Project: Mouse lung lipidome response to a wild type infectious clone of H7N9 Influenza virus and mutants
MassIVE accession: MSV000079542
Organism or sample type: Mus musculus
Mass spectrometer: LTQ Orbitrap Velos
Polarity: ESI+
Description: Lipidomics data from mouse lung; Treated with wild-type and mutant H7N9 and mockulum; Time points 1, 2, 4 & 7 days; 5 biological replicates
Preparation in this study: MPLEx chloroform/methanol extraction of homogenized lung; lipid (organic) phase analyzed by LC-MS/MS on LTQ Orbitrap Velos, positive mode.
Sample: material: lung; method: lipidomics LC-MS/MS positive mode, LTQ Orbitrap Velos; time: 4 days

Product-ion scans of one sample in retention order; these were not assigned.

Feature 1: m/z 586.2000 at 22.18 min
375.0583 100
373.0486 97
374.0673 55
523.0573 31
372.0990 18
371.0526 10
568.3594 8
357.1566 6
359.0344 6
225.0055 5

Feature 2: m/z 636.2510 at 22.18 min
100.1117 100
184.0723 65
371.2621 20
323.2415 10
353.1868 10
372.2651 6
305.2305 5
165.0294 2
354.1869 2
341.2545 2

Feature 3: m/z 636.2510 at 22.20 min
591.4471 100
371.1300 66
618.4974 49
617.6975 43
184.0396 30
524.4796 25
305.2115 20
619.5039 18
573.4135 16
575.5925 13

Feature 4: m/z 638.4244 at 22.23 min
582.2425 100
100.1117 96
526.1792 35
184.0720 24
581.2399 14
525.1771 12
393.0838 9
101.1149 8
394.0874 7
337.0219 6

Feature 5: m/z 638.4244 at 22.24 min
582.2717 100
620.5223 15
581.2731 15
593.5455 14
453.4126 7
575.5139 7
497.4721 7
526.1696 5
373.2308 4
619.6125 4

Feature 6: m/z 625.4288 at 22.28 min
607.4375 100
219.1102 90
440.3547 59
606.7125 38
562.5024 37
608.3268 35
369.3102 23
565.5581 22
580.4447 20
484.3355 17

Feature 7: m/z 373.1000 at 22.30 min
287.0052 100
357.0655 66
285.0081 22
283.2623 18
286.0087 17
268.9954 13
106.0857 11
301.0594 5
196.0382 4
270.9742 4

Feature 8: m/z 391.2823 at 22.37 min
149.0026 100
279.1590 96
113.0925 32
167.0081 21
261.0263 19
373.4359 8
346.2312 4
251.1543 3
279.9786 2
331.2173 2

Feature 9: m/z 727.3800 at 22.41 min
669.5428 100
629.6021 86
607.6666 22
709.3336 14
667.4749 9
651.4095 6
449.5101 6
587.4359 6
603.2309 5
715.6586 5

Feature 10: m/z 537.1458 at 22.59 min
300.0609 100
299.0605 86
149.0440 75
282.0501 74
416.0347 66
281.0501 65
419.8503 43
478.8633 41
345.9758 24
415.0338 19

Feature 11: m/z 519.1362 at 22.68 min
503.1080 100
281.0239 62
501.4700 11
459.1709 8
500.7069 5
475.4090 4
298.9941 4
474.3692 3
379.2378 3
341.0290 3

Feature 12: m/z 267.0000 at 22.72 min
249.1938 100
248.2869 17
231.1689 16
169.1409 16
211.1466 14
209.1390 11
225.2177 10
239.1247 9
221.2000 8
123.1007 8

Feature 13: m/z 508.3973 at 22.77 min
445.2768 100
307.1347 43
463.2865 37
490.4570 14
367.4085 5
289.0569 4
491.3900 3
421.2747 2
141.1038 2
305.2504 2

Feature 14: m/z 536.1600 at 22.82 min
299.0604 100
281.0498 78
149.0441 65
415.0348 37
344.9746 27
359.0268 15
167.0546 13
221.0832 12
223.0624 11
341.0162 10

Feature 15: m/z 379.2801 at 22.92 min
361.2746 100
268.2098 70
324.2303 48
362.2012 15
321.1959 14
319.2036 12
334.1932 9
337.0990 9
343.2669 9
279.2541 6

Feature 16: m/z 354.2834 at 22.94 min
103.0691 100
175.0780 71
337.2285 32
336.2956 10
266.9641 7
309.0893 5
295.3377 2
294.1525 2
335.2197 1

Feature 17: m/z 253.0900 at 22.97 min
235.1551 100
210.9395 57
195.0656 20
217.1233 13
193.0379 10
207.1754 10
236.1245 7
197.0604 6
165.0720 5
168.9955 5

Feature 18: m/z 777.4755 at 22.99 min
696.4486 100
640.5198 15
377.2421 11
759.5239 10
584.3939 6
321.1664 6
592.7001 5
422.4015 5
463.3265 4
508.3398 3

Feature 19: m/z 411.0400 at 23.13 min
217.0167 100
327.0755 7

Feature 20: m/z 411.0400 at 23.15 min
216.9328 100
392.9832 15
369.0872 2
394.1101 2
351.2918 1
366.9167 1
337.3311 1
365.3489 1
353.2300 1
352.3293 1

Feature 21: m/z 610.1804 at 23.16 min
355.0681 100
285.0081 31
221.0831 27
299.0602 21
149.0440 16
281.0495 15
239.0935 15
400.9825 13
415.0340 11
418.9935 7

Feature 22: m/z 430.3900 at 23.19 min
311.2929 100
430.3867 57
360.0271 2
342.0172 1
370.3020 1
100.1117 1

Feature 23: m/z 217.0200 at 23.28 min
199.0297 100
157.0248 69
173.0244 55
175.9633 49
155.0511 43
157.9637 16
111.1324 14
189.2130 14
161.1123 13
175.0362 10

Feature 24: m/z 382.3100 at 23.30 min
103.0318 100
364.3503 52
175.0502 48
341.2053 28
337.2934 26
322.2684 26
365.3017 13
270.0798 8
319.2343 6
346.3372 6

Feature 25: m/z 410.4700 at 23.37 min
216.9574 100
365.2603 39
392.2693 34
393.3361 34
350.3642 18
328.3518 9
123.0819 8
369.2680 6
339.1403 6
351.3677 6

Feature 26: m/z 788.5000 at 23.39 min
603.6096 100
771.6311 23
770.6321 15
184.0253 7
604.2764 5
647.5738 2
688.6050 2
690.6151 2
648.5741 2
752.5247 2

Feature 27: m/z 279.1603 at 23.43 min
205.0652 100
261.1846 72
148.9057 24
243.1850 10
222.9941 8
219.1907 6
262.2390 6
167.0203 5
233.2173 5
151.1906 4

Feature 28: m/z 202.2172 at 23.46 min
185.1189 100
142.0558 87
184.1266 33
160.0450 25
160.9862 21
130.1745 11
162.0444 11
129.0887 8
115.9842 5
113.1030 4

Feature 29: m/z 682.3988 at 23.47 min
637.3387 100
581.2773 51
353.1861 29
525.2144 7
297.1235 2
165.0302 2
241.0616 1

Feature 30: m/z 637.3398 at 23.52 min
353.1863 100
581.2816 87
637.3398 78
525.2206 23
165.0304 15
297.1239 13
581.1971 7
241.0613 6
525.1536 5
393.0848 4

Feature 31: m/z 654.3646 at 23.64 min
637.3842 100
636.3925 24
591.5409 12
469.4207 10
609.5193 7
638.0743 6
596.4797 5
573.5923 4
398.2917 3
545.4817 3

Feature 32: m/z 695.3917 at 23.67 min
637.3373 100
581.2745 39
184.0724 22
353.1855 18
525.2193 6
574.6599 3
692.5077 3
678.1408 3
406.1859 3
269.8797 3

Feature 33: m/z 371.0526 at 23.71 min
355.0371 100
328.9630 64
259.1334 18
353.1573 17
195.0487 14
311.1016 11
241.0805 9
355.6790 6
310.3383 6
295.0280 6

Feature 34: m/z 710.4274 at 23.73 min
637.3369 100
581.2767 57
353.1851 31
184.0716 10
525.2137 6
297.1220 5
623.3231 5
160.0037 4
700.4818 4
315.0393 4

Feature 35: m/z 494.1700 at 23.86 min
449.4061 100
476.3990 92
431.3277 44
475.4381 43
477.3185 25
434.4247 14
458.4838 14
448.7378 11
184.0954 11
436.3571 10

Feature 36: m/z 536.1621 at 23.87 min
299.0604 100
281.0498 76
149.0441 54
415.0347 44
344.9745 23
359.0270 15
167.0546 13
221.0831 12
223.0625 11
341.0162 10

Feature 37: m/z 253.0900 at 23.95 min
235.1651 100
210.9746 69
194.9932 53
217.1709 26
193.0668 22
207.1629 11
197.1548 10
196.1563 7
225.1553 7
169.1152 7

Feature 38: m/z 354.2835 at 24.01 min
103.0693 100
175.0517 73
337.2458 34
336.3043 10
267.0064 5
309.2476 4
335.1811 1
294.2715 1

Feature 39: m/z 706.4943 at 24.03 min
184.0096 100
688.6018 18
706.5022 12
661.4878 6
521.5084 6
565.5729 5
689.5770 3
643.4591 3
582.6880 3
648.5082 3

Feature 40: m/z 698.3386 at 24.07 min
597.2162 100
653.2789 70
541.1538 36
329.0954 8
409.0627 6
184.0720 3
485.0918 3
99.0261 3
385.1550 2
441.2882 1

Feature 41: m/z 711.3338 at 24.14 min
694.5952 100
614.6933 58
653.4429 53
667.6537 37
693.6179 34
571.5026 31
649.6608 28
636.4851 25
184.0412 23
638.4874 22

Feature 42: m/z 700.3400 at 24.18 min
655.2807 100
599.2191 53
184.0724 26
598.2149 13
543.1515 8
654.2739 6
370.9445 4
633.9387 4
363.8170 4
227.1583 4

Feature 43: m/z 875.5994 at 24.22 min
817.6337 100
690.7814 67
857.7206 66
858.7468 23
761.6504 20
816.8784 14
815.4240 10
839.6305 10
575.6853 8
756.3271 8

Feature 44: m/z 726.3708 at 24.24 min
717.7705 100
708.8259 41
591.2534 36
653.5140 29
666.6080 25
628.5807 20
663.5507 20
355.9728 20
667.6149 17
591.9491 15

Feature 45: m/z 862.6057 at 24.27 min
184.0722 100
207.9968 63
120.9658 20
336.1898 11
163.1103 8
124.9988 7
169.8296 6
474.5499 6
753.8237 5
149.1623 5

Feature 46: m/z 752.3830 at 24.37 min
653.3651 100
734.3546 13
392.2869 10
735.5227 9
611.5908 7
364.2460 5
369.2758 4
567.5176 4
652.5634 4
654.3190 4

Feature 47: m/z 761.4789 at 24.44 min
184.0723 100
191.1420 21
185.0759 11
151.0746 6
207.1365 6
124.9996 2
135.0797 2
149.0445 1
300.0617 1

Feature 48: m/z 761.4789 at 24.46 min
716.4540 100
698.4218 90
183.9989 19
660.3107 11
743.5972 10
410.1629 10
548.1266 9
207.0773 8
576.5022 7
642.4402 6

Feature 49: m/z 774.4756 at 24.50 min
756.5571 100
589.5720 29
633.6332 15
184.0255 14
738.4806 12
716.5056 11
659.8657 9
715.5452 7
653.4030 7
410.2912 7

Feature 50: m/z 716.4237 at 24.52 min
671.3639 100
410.2390 17
698.5837 13
670.4285 11
716.4210 10
548.2931 10
575.5873 8
207.1588 7
660.4744 5
618.6326 5

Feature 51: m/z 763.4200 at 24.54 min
578.5421 100
718.5239 33
184.0160 32
700.5023 26
745.7218 24
577.6547 13
744.9490 12
704.5750 10
746.5598 7
703.7924 7

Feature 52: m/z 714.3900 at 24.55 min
669.3286 100
613.2662 57
369.1810 22
184.0724 13
557.2036 11
313.1189 3
219.1735 2
283.1084 1

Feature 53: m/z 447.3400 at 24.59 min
430.9908 100
289.0754 76
141.0823 67
307.1811 37
429.2952 25
85.0958 15
99.1341 11
148.9763 8
387.2494 7
391.2065 7

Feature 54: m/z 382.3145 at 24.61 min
103.0285 100
175.0772 56
364.3116 53
337.2112 28
365.4391 15
322.2850 9
319.2059 5
194.1340 5
324.2464 5
311.3682 3

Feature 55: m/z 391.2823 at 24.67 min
279.1172 100
148.9856 95
113.0763 33
166.9433 24
260.9724 22
373.2769 13
331.1571 2
374.2745 2
280.0754 2
237.2287 2

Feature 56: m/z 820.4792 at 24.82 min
635.6785 100
802.7130 49
789.6278 34
773.5631 27
784.6414 19
679.6583 16
761.6167 12
801.8802 12
634.7845 11
788.6895 8

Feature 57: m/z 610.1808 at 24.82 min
355.0677 100
285.0080 40
221.0831 31
149.0440 20
299.0600 20
281.0494 17
239.0935 16
400.9826 14
415.0341 9
418.9932 9

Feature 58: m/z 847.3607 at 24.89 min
829.5642 100
797.5726 71
653.4661 63
675.5959 59
662.6844 55
815.6165 27
184.0586 25
729.6124 21
717.4645 18
787.5033 17

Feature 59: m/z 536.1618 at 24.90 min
299.0603 100
281.0497 75
149.0441 54
415.0345 48
344.9745 24
359.0268 16
221.0833 13
167.0544 13
341.0162 10
223.0622 9

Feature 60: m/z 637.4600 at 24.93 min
581.2387 100
525.1758 28
133.0852 21
393.0844 7
177.1111 7
184.0723 4
469.1158 3
117.0905 3
102.0669 2
337.0245 2
